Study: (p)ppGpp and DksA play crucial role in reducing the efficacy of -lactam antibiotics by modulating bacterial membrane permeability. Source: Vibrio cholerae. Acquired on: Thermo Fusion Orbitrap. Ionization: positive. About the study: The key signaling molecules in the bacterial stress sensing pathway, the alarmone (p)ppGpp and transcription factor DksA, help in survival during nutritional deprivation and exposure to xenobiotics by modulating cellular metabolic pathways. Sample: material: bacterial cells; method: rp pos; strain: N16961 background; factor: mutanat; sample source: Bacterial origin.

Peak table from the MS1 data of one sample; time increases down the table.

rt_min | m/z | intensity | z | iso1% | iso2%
9.71 | 828.401 | 8.2e3 | - | - | -
9.74 | 163.039 | 1.1e4 | - | - | -
9.74 | 130.159 | 9.7e3 | - | - | -
9.74 | 285.145 | 8.7e3 | - | - | -
9.76 | 237.146 | 2.9e4 | - | - | -
9.76 | 253.180 | 1.8e4 | - | - | -
9.76 | 215.164 | 1.4e4 | - | - | -
9.76 | 818.445 | 9.8e3 | - | - | -
9.79 | 740.511 | 3.6e4 | - | - | -
9.79 | 765.466 | 2.5e4 | - | - | -
9.79 | 678.471 | 1.7e4 | - | - | -
9.79 | 242.248 | 1.5e4 | - | - | -
9.79 | 775.421 | 1.4e4 | - | - | -
9.79 | 845.464 | 9.4e3 | - | - | -
9.82 | 806.418 | 1.7e4 | 1 | 61 | -
9.82 | 187.112 | 1.6e4 | - | - | -
9.82 | 249.149 | 1.0e4 | - | - | -
9.82 | 790.447 | 9.4e3 | - | - | -
9.85 | 314.305 | 2.0e4 | - | - | -
9.85 | 223.206 | 1.3e4 | - | - | -
9.85 | 289.180 | 1.2e4 | - | - | -
9.85 | 792.485 | 1.1e4 | - | - | -
9.85 | 229.180 | 9.3e3 | - | - | -
9.88 | 253.141 | 2.8e4 | - | - | -
9.88 | 742.471 | 1.8e4 | - | - | -
9.88 | 353.266 | 1.3e4 | - | - | -
9.88 | 534.486 | 1.2e4 | - | - | -
9.91 | 314.342 | 2.9e4 | - | - | -
9.91 | 524.475 | 9.8e3 | - | - | -
9.91 | 313.199 | 8.6e3 | - | - | -
9.94 | 265.177 | 4.4e4 | - | - | -
9.94 | 293.209 | 2.0e4 | - | - | -
9.94 | 395.313 | 2.0e4 | - | - | -
9.94 | 785.464 | 1.6e4 | - | - | -
9.94 | 337.075 | 1.4e4 | - | - | -
9.94 | 297.083 | 1.4e4 | - | - | -
9.94 | 728.009 | 1.2e4 | - | - | -
9.94 | 766.469 | 1.1e4 | - | - | -
9.94 | 131.961 | 1.1e4 | - | - | -
9.94 | 202.033 | 1.0e4 | - | - | -
